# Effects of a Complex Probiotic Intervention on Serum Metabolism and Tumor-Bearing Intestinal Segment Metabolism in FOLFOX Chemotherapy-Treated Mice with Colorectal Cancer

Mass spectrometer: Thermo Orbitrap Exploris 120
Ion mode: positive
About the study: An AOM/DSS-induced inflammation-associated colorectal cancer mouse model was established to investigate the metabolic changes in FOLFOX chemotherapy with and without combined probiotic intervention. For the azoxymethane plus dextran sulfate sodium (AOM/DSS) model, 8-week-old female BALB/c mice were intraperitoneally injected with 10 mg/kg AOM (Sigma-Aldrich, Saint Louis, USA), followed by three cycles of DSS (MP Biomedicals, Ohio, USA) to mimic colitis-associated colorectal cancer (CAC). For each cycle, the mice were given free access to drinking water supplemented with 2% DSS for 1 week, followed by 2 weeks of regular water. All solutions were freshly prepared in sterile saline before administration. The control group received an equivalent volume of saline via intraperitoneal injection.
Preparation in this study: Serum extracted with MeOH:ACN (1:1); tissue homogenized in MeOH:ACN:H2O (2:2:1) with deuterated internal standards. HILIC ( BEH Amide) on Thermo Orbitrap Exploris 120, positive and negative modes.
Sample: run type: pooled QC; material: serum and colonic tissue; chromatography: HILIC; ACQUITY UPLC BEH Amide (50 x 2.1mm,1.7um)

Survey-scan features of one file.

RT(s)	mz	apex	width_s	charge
116	83.379	4.1e5	3	-
116	357.188	2.9e5	12	-
116	987.674	2.3e6	3	1
116	267.134	1.9e6	4	-
116	1001.695	1.5e6	2	-
116	520.280	1.5e6	3	-
116	516.307	1.4e6	4	-
116	532.279	1.3e6	3	-
116	127.095	9.7e5	4	-
116	295.165	8.4e5	7	-
116	566.427	7.4e5	3	-
116	312.216	7.1e5	3	-
116	535.213	5.6e5	3	-
116	586.353	5.4e5	3	-
116	526.430	3.0e5	11	-
117	485.234	9.7e5	3	-
117	188.128	8.4e5	5	-
117	770.371	5.2e5	3	-
118	528.342	2.0e6	3	1
118	275.142	1.6e6	3	-
118	544.316	1.5e6	3	-
118	377.145	1.3e6	4	-
118	285.082	1.3e6	4	-
118	516.340	8.1e5	3	-
118	170.117	6.8e5	5	-
118	973.696	6.7e5	3	-
118	153.040	6.0e5	5	-
118	658.410	3.4e5	7	-
118	294.080	2.8e5	9	-
118	285.072	2.3e5	3	-
118	935.646	2.7e6	2	-
118	124.039	1.7e6	3	-
118	736.424	1.6e6	3	-
118	349.096	1.5e6	3	-
118	560.336	1.5e6	3	-
118	492.345	1.4e6	3	1
118	492.250	1.3e6	3	-
118	540.413	1.1e6	2	-
118	490.292	1.0e6	3	-
118	448.317	8.2e5	3	-
118	120.591	6.9e5	3	-
118	772.421	5.5e5	3	-
118	379.295	3.2e5	3	-
119	518.300	3.4e6	3	1
119	947.686	3.1e6	3	1
119	919.611	2.7e6	3	-
119	476.274	2.3e6	3	1
119	628.382	8.8e5	6	-
119	945.670	6.6e5	5	-
119	756.392	5.8e5	3	-
119	310.201	5.4e5	3	-
119	315.133	3.3e5	4	-
119	300.217	3.0e5	4	-
120	490.327	3.0e6	3	1
120	506.302	1.7e6	3	1
120	402.321	9.1e5	3	-
120	759.572	5.3e5	6	-
120	474.259	4.0e5	3	-
120	808.584	3.3e5	3	-
120	352.115	2.3e5	5	-
120	791.563	2.1e5	5	-
120	452.312	2.8e6	3	-
120	288.217	2.0e6	3	-
120	332.218	1.3e6	7	-
120	905.636	1.0e6	3	-
120	650.395	8.2e5	7	2
120	128.143	7.5e5	21	-
120	358.258	5.6e5	4	-
120	402.206	4.9e5	4	-
120	171.055	4.2e5	17	-
120	174.098	4.1e5	4	-
120	474.298	4.0e5	3	-
120	903.618	3.3e5	3	-
120	382.147	3.0e5	8	-
120	294.091	3.0e5	10	-
121	478.269	3.0e6	3	1
121	492.285	2.8e6	3	-
121	708.394	2.4e6	3	1
121	879.619	1.3e6	3	-
121	120.102	9.1e5	19	-
121	422.303	7.7e5	3	-
121	289.150	6.8e5	4	-
121	554.418	6.1e5	3	-
121	730.376	5.7e5	3	-
121	212.054	2.5e5	3	-
121	479.228	2.5e5	4	-
121	127.098	1.5e6	5	-
121	672.409	7.3e5	8	2
121	552.402	4.9e5	3	-
121	500.252	3.6e5	3	-
121	484.277	3.4e5	3	-
121	158.012	3.4e5	8	-
121	130.159	3.3e5	23	-
121	315.109	2.9e5	26	-
121	702.437	2.6e5	5	2
121	410.290	2.3e5	4	-
122	426.298	2.3e6	3	1
122	198.062	1.2e6	3	-
122	404.142	6.3e5	13	-
122	510.356	5.9e5	8	-
122	374.229	4.2e5	3	-
122	186.112	2.9e5	5	-
122	333.221	2.4e5	5	-
123	526.387	9.0e5	3	-
123	258.108	8.1e5	3	-
123	286.201	7.3e5	5	-
123	97.076	5.9e5	71	-
123	110.071	3.9e5	31	-
123	172.083	3.9e5	5	-
123	200.997	3.2e5	7	-
123	104.992	2.8e5	6	-
123	184.144	2.7e5	11	-
123	280.069	2.5e5	8	-
123	368.153	2.4e5	3	-
123	412.282	1.9e6	3	1
123	512.371	1.0e6	3	-
123	374.290	5.7e5	3	-
123	302.207	4.8e5	3	-
123	392.022	4.1e5	9	-
123	376.048	3.2e5	9	-
123	125.082	2.8e5	22	-
124	540.366	1.8e6	3	1
124	166.086	6.3e5	5	-
124	162.066	4.0e5	18	-
124	385.343	3.4e5	3	-
124	382.259	3.1e5	3	-
124	100.112	2.2e5	22	-
125	344.243	1.8e6	3	-
125	273.048	8.9e5	4	-
125	383.327	8.4e5	3	-
125	694.422	5.9e5	9	2
125	304.300	4.0e5	3	-
125	121.065	3.0e5	3	-
125	138.091	2.9e5	3	-
125	123.055	2.8e5	20	-
125	541.339	2.3e5	3	-
125	108.055	2.8e6	9	1
125	274.201	2.3e6	4	1
125	160.133	2.0e6	3	1
125	326.148	1.1e6	3	-
125	310.174	1.1e6	3	-
125	70.029	8.0e5	16	-
125	97.040	5.2e5	11	-
125	257.074	5.1e5	4	-
125	88.051	4.2e5	22	-
125	174.039	3.9e5	3	-
125	457.204	3.7e5	3	-
125	213.160	3.1e5	3	-
125	126.102	2.9e5	31	-
125	177.066	2.4e5	18	-
125	199.108	2.3e5	12	-
126	349.097	2.9e6	3	1
126	426.322	2.5e6	4	1
126	152.057	2.5e6	5	1
126	393.225	1.7e6	3	1
126	316.309	1.3e6	3	2
126	409.199	8.0e5	3	-
126	335.222	6.2e5	4	-
126	716.435	5.7e5	10	2
126	298.114	5.3e5	3	-
126	120.056	5.2e5	19	-
126	129.066	4.6e5	22	-
126	87.055	4.6e5	22	-
126	88.087	4.4e5	9	-
126	113.071	3.8e5	21	-
126	317.211	3.8e5	4	-
126	276.134	3.8e5	3	-
126	166.073	3.7e5	3	-
126	190.012	3.7e5	4	-
126	699.358	3.3e5	3	-
126	345.177	3.1e5	5	-
126	146.092	3.1e5	7	-
126	677.376	3.1e5	4	-
126	532.228	3.0e5	4	-
126	834.607	3.0e5	3	-
126	367.159	2.9e5	6	-
126	74.060	2.8e5	20	-
126	373.274	2.8e5	3	-
126	81.045	2.7e5	22	-
126	355.263	2.6e5	3	-
126	516.255	2.3e5	4	-
127	512.335	2.3e6	3	1
127	293.059	1.8e6	5	1
127	127.098	1.7e6	2	-
127	107.049	8.5e5	20	-
127	342.239	8.5e5	5	1
127	331.015	6.0e5	3	-
127	315.041	4.3e5	5	-
127	149.071	3.4e5	28	-
127	306.146	3.3e5	3	-
127	370.259	2.7e5	3	-
127	168.065	2.3e5	10	-
127	316.042	2.3e5	13	-
127	295.075	2.1e5	11	-
127	267.134	3.3e6	3	1
127	274.274	1.0e6	14	1
127	200.128	4.1e5	13	-
127	498.319	3.9e5	3	-
127	216.113	3.7e5	4	-
127	381.312	3.3e5	3	-
127	290.086	2.2e5	3	-
128	148.039	4.9e5	20	-
128	230.139	4.8e5	13	-
128	268.104	4.3e5	8	-
128	123.941	4.0e5	19	-
128	362.207	3.8e5	4	-
128	306.060	2.6e5	3	-
128	164.082	2.5e5	25	-
129	163.050	1.2e6	28	-
129	165.066	9.7e5	30	-
129	191.048	8.0e5	3	-
129	107.967	5.7e5	19	-
129	113.046	4.1e5	11	-
129	88.076	3.6e5	16	-
129	139.915	3.5e5	10	-
129	340.137	3.3e5	3	-
129	131.081	2.1e5	19	-
130	291.097	1.5e6	4	1
130	379.296	1.2e6	3	1
130	456.332	4.3e5	4	1
130	158.154	2.2e5	23	-
130	345.144	7.1e5	3	1
130	152.070	6.2e5	5	-
130	272.186	4.3e5	5	-
130	460.363	2.8e5	4	-
130	275.160	2.2e5	4	-
131	237.123	1.2e6	4	1
131	330.228	8.3e5	3	-
131	526.387	7.7e5	3	-
131	738.448	5.7e5	9	2
131	101.107	3.9e5	16	-
131	360.228	3.6e5	3	-
131	245.090	3.1e5	5	-
131	258.054	2.9e5	9	-
131	311.171	2.4e5	9	-
132	512.174	2.8e6	4	1
132	524.371	2.0e6	3	1
132	525.134	1.3e6	3	1
132	367.026	7.9e5	5	-
132	760.462	7.1e5	7	2
132	351.052	6.7e5	5	-
132	120.080	5.3e5	5	-
132	534.155	5.1e5	4	1
132	277.155	5.0e5	5	-
132	329.182	4.6e5	9	-
132	342.061	3.8e5	3	-
132	542.337	3.4e5	4	3
132	326.083	3.1e5	3	-
132	531.186	3.0e5	3	-
132	543.351	3.0e5	3	-
132	458.349	2.9e5	3	-
132	113.048	2.4e5	3	-
132	452.005	2.3e5	5	-
132	202.097	1.7e6	3	1
132	185.071	1.3e6	3	-
132	150.077	1.2e6	4	-
132	582.413	8.4e5	2	-
132	357.152	6.5e5	5	-
132	782.474	5.4e5	5	2
132	804.487	4.4e5	5	2
132	318.202	3.5e5	5	-
132	400.269	2.6e5	3	-
132	324.085	2.6e5	6	-
132	591.153	2.6e5	3	-
133	83.060	2.4e6	31	-
133	190.144	8.4e5	3	-
133	144.138	8.2e5	28	-
133	402.285	7.5e5	3	1
133	141.139	5.7e5	21	-
133	144.065	5.1e5	7	-
133	180.102	4.8e5	4	-
133	826.501	2.3e5	8	-
134	88.087	1.9e6	3	-
134	176.139	7.4e5	23	-
134	510.356	4.0e5	3	-
134	173.140	3.5e5	16	-
134	125.071	2.7e5	22	-
134	179.118	2.3e5	33	-
134	102.066	1.8e6	11	-
134	498.356	1.5e6	3	1
134	556.398	6.5e5	3	-
134	344.243	3.7e5	3	-
134	328.212	3.2e5	3	-
135	258.170	1.0e6	5	1
135	346.259	7.3e5	3	-
135	221.095	7.1e5	4	-
135	248.103	4.5e5	3	-
135	332.182	2.2e5	6	-
136	102.091	2.6e6	22	1
136	190.086	6.2e5	3	-
136	207.113	5.7e5	3	-
136	142.086	2.5e5	28	-
136	428.301	2.3e5	5	-
136	129.102	1.3e6	6	1
136	140.118	7.6e5	18	-
136	112.062	4.9e5	22	-
136	396.177	3.2e5	4	-
136	415.303	2.8e5	3	-
137	141.113	7.5e5	18	-
137	187.048	3.2e5	13	-
137	87.092	3.1e5	10	-
137	178.071	2.4e5	33	-
137	478.198	2.4e5	8	-
138	258.108	3.2e6	3	1
138	84.081	1.9e6	22	-
138	251.106	1.8e6	4	1
138	318.227	1.1e6	3	-
138	70.065	1.1e6	4	-
138	112.087	8.7e5	3	-
138	126.066	8.3e5	4	-
138	328.223	7.7e5	6	1
138	222.097	6.7e5	7	-
138	74.071	4.8e5	4	-
138	170.129	3.8e5	4	-
138	118.123	3.2e5	5	-
138	449.207	2.4e5	3	-
138	280.103	2.4e5	7	-
138	177.102	3.1e6	3	1
138	260.053	2.2e6	7	1
138	204.087	1.6e6	5	1
138	336.203	4.9e5	3	-
138	186.076	3.8e5	8	-
138	103.061	2.9e5	17	-
139	182.027	1.0e6	3	-
139	574.314	5.4e5	3	1
139	572.298	5.0e5	3	1
139	280.155	4.8e5	3	-
139	139.098	3.7e5	5	-
139	196.097	2.2e5	4	-
140	253.118	2.8e6	3	1
140	332.243	1.4e6	3	-
140	176.082	9.7e5	7	1
140	592.266	6.1e5	3	-
140	334.180	5.8e5	3	-
140	211.039	3.9e5	3	-
140	608.239	3.8e5	3	-
140	176.029	3.4e5	4	-
140	192.003	2.4e5	3	-
140	320.065	2.4e5	6	-
140	229.155	2.5e6	7	1
140	546.282	2.1e6	3	1
140	159.055	1.1e6	7	-
140	268.152	1.0e6	4	1
140	284.126	4.9e5	5	-
140	568.265	3.5e5	3	-
140	85.030	3.4e5	4	-
140	373.281	2.9e5	5	-
140	465.170	2.7e5	2	-
140	329.056	2.3e5	7	-
140	584.238	2.3e5	3	-
140	827.002	2.1e5	3	2
141	524.299	3.4e6	3	1
141	217.166	2.1e6	3	-
141	621.304	2.0e6	3	-
141	638.330	1.7e6	3	-
141	361.274	1.2e6	3	-
141	643.286	1.2e6	2	-
141	171.149	8.6e5	76	-
141	298.097	8.5e5	28	1
141	401.287	7.5e5	3	-
141	308.197	6.7e5	3	-
141	694.465	6.2e5	3	-
141	482.288	5.5e5	3	-
141	85.028	4.3e5	5	-
141	203.085	4.1e5	3	-
141	311.119	3.5e5	3	-
141	645.303	3.4e5	3	-
141	562.255	3.1e5	5	-
141	364.186	2.8e5	5	-
141	356.183	2.4e5	4	-
141	185.092	2.3e5	5	-
142	238.093	2.1e6	4	1
142	184.073	1.5e6	7	-
142	326.146	1.2e6	4	1
142	522.283	1.0e6	3	1
142	260.075	9.8e5	4	-
142	224.113	8.7e5	4	-
142	276.049	8.4e5	4	-
142	580.361	8.0e5	3	1
142	146.117	6.8e5	4	-
142	187.096	6.3e5	5	-
142	330.228	4.4e5	4	-
142	623.318	3.7e5	3	-
142	262.119	3.4e5	3	-
142	206.102	3.4e5	3	-
142	263.175	3.2e5	9	-
142	387.297	2.6e5	3	-
142	400.270	2.6e5	2	-
142	318.228	2.7e6	3	-
142	495.297	2.1e6	4	1
142	160.097	5.3e5	3	-
142	151.087	5.1e5	13	-
142	292.129	3.2e5	3	-
142	155.118	2.8e5	27	-
142	339.289	2.6e5	3	-
142	692.450	2.5e5	3	-
142	225.207	2.5e5	36	-
142	204.123	2.4e5	5	-
143	161.071	1.0e6	11	-
143	175.086	7.1e5	5	-
